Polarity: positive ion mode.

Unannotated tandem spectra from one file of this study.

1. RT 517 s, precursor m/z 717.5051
- dominant (>50%): 717.5023
- intermediate (10-50%): 355.2238 / 385.2707 / 463.2812

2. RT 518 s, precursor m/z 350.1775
- dominant (>50%): 309.1510 / 327.1616

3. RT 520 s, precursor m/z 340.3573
- dominant (>50%): 340.3574
- minor (<10%): 88.0757

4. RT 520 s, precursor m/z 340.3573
- dominant (>50%): 340.3573

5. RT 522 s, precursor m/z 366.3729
- dominant (>50%): 366.3729

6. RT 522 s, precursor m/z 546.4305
- dominant (>50%): 150.0551 / 546.4308

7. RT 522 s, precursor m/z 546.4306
- dominant (>50%): 150.0551 / 546.4306

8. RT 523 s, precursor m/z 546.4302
- dominant (>50%): 546.4302

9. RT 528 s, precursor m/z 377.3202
- dominant (>50%): 377.3204

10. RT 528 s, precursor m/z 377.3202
- dominant (>50%): 69.0700 / 377.3146
- intermediate (10-50%): 57.0701 / 83.0855 / 125.1326 / 251.1794 / 253.1951 / 293.2263
- minor (<10%): 81.0699 / 157.1013 / 183.1168 / 252.1870 / 359.3419

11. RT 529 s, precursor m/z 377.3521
- dominant (>50%): 377.3522

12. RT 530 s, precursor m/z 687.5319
- dominant (>50%): 687.5327
- minor (<10%): 433.3074 / 669.5220

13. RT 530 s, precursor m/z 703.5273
- dominant (>50%): 703.5260
- minor (<10%): 449.3063

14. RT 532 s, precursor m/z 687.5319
- dominant (>50%): 687.5320

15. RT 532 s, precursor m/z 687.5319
- dominant (>50%): 687.5325
- minor (<10%): 433.3075 / 669.5211

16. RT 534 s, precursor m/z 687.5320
- dominant (>50%): 687.5324
- minor (<10%): 433.3069 / 669.5225

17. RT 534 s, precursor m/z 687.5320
- dominant (>50%): 687.5335

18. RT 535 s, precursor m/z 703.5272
- dominant (>50%): 703.5269
- minor (<10%): 449.3040

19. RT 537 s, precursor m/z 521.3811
- dominant (>50%): 521.3812

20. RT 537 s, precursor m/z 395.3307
- dominant (>50%): 69.0700 / 395.3284

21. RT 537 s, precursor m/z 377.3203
- dominant (>50%): 377.3179
- intermediate (10-50%): 69.0700 / 157.1013
- minor (<10%): 159.1169

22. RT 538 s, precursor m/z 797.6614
- dominant (>50%): 797.6611

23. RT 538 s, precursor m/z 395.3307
- dominant (>50%): 69.0700 / 395.3272

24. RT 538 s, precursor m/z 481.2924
- dominant (>50%): 481.2924
- intermediate (10-50%): 377.3202 / 379.3358 / 380.3391
- minor (<10%): 378.3235 / 381.3407 / 395.3307 / 396.3344 / 467.3134

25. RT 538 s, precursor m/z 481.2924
- dominant (>50%): 481.2924
- intermediate (10-50%): 355.2242

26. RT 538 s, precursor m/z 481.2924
- dominant (>50%): 481.2924
- intermediate (10-50%): 355.2242

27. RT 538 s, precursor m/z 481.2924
- dominant (>50%): 481.2925
- intermediate (10-50%): 355.2243

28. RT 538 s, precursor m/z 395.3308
- dominant (>50%): 69.0700 / 395.3279

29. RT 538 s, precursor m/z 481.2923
- dominant (>50%): 481.2925
- intermediate (10-50%): 355.2242

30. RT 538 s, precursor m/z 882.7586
- dominant (>50%): 882.7608
- minor (<10%): 824.6845

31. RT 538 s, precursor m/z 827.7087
- dominant (>50%): 827.7084
- minor (<10%): 71.0855 / 95.0854 / 571.4688

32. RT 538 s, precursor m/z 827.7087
- dominant (>50%): 827.7076
- minor (<10%): 95.0854 / 571.4680

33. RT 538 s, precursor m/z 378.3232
- dominant (>50%): 378.3220

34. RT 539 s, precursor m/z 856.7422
- dominant (>50%): 856.7432
- minor (<10%): 600.5034

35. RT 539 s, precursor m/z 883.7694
- dominant (>50%): 823.6791

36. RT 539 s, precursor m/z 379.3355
- dominant (>50%): 379.3355
- intermediate (10-50%): 377.3198

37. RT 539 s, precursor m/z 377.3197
- dominant (>50%): 377.3198

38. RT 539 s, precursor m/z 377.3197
- dominant (>50%): 377.3177
- intermediate (10-50%): 69.0699
- minor (<10%): 157.1011

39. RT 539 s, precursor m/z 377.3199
- dominant (>50%): 377.3171
- intermediate (10-50%): 69.0699
- minor (<10%): 157.1011

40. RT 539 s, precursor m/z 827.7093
- dominant (>50%): 827.7094

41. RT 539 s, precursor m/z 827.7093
- dominant (>50%): 827.7079
- minor (<10%): 95.0854 / 571.4690

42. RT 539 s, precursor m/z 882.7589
- dominant (>50%): 881.7542 / 882.7595

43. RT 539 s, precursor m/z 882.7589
- dominant (>50%): 882.7615
- minor (<10%): 824.6838

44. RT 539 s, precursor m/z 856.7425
- dominant (>50%): 856.7432
- minor (<10%): 600.5027

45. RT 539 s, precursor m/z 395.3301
- dominant (>50%): 395.3288

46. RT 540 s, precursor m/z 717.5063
- dominant (>50%): 717.5033
- intermediate (10-50%): 355.2243 / 463.2810
- minor (<10%): 385.2717

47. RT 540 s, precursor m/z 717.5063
- dominant (>50%): 717.5008
- intermediate (10-50%): 355.2242 / 385.2711 / 463.2817

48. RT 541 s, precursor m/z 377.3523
- dominant (>50%): 377.3523

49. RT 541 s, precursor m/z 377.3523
- dominant (>50%): 359.3420
- intermediate (10-50%): 69.0700 / 157.1013

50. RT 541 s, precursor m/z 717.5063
- dominant (>50%): 717.5040
- intermediate (10-50%): 355.2242 / 463.2815
- minor (<10%): 385.2712

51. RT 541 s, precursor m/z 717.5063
- dominant (>50%): 717.5012
- intermediate (10-50%): 355.2243 / 385.2711 / 463.2817

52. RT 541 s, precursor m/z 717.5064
- dominant (>50%): 717.5034
- intermediate (10-50%): 355.2243 / 463.2810
- minor (<10%): 385.2713

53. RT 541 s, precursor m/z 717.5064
- dominant (>50%): 717.5009
- intermediate (10-50%): 355.2242 / 385.2715 / 463.2817

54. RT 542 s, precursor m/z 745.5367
- dominant (>50%): 745.5367

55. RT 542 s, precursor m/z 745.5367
- dominant (>50%): 745.5371
- intermediate (10-50%): 325.2133 / 355.2238 / 463.2815

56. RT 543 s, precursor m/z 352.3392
- dominant (>50%): 329.3233 / 352.3394
- intermediate (10-50%): 59.0314 / 73.0468 / 75.0261 / 77.0417 / 91.0574 / 93.0367 / 105.0730

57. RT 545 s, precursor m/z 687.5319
- dominant (>50%): 687.5325
- minor (<10%): 433.3078

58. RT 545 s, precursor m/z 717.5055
- dominant (>50%): 717.5057

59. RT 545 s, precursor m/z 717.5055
- dominant (>50%): 717.5013
- intermediate (10-50%): 355.2238 / 463.2814
- minor (<10%): 385.2703

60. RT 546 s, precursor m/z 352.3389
- dominant (>50%): 352.3389

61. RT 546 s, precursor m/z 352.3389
- dominant (>50%): 329.3230 / 352.3390
- intermediate (10-50%): 59.0313 / 73.0468 / 75.0260 / 77.0417 / 91.0573 / 93.0366 / 105.0730
- minor (<10%): 61.0106

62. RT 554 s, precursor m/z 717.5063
- dominant (>50%): 717.5026
- intermediate (10-50%): 355.2242 / 385.2712 / 463.2817

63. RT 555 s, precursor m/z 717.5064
- dominant (>50%): 717.5013
- intermediate (10-50%): 355.2241 / 463.2818
- minor (<10%): 325.2135 / 385.2711

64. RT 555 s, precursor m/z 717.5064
- dominant (>50%): 717.5093
- intermediate (10-50%): 325.2137 / 355.2242 / 385.2708 / 463.2813

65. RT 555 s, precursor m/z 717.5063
- dominant (>50%): 717.5022
- intermediate (10-50%): 355.2242 / 385.2711 / 463.2817
- minor (<10%): 325.2141

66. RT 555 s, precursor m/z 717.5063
- dominant (>50%): 325.2137 / 717.5068
- intermediate (10-50%): 355.2239 / 385.2712 / 463.2814

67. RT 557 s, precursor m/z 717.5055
- dominant (>50%): 325.2135 / 717.5135
- intermediate (10-50%): 355.2240 / 385.2707 / 463.2812

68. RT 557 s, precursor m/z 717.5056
- dominant (>50%): 717.5053

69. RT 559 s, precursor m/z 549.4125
- dominant (>50%): 549.4125

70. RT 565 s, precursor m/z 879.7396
- dominant (>50%): 879.7397

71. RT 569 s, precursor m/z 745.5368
- dominant (>50%): 745.5369

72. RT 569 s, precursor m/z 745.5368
- dominant (>50%): 355.2239 / 463.2813
- intermediate (10-50%): 325.2134 / 413.3022
- minor (<10%): 489.3910

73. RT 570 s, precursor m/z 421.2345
- dominant (>50%): 421.2349

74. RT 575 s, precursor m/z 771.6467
- dominant (>50%): 771.6469
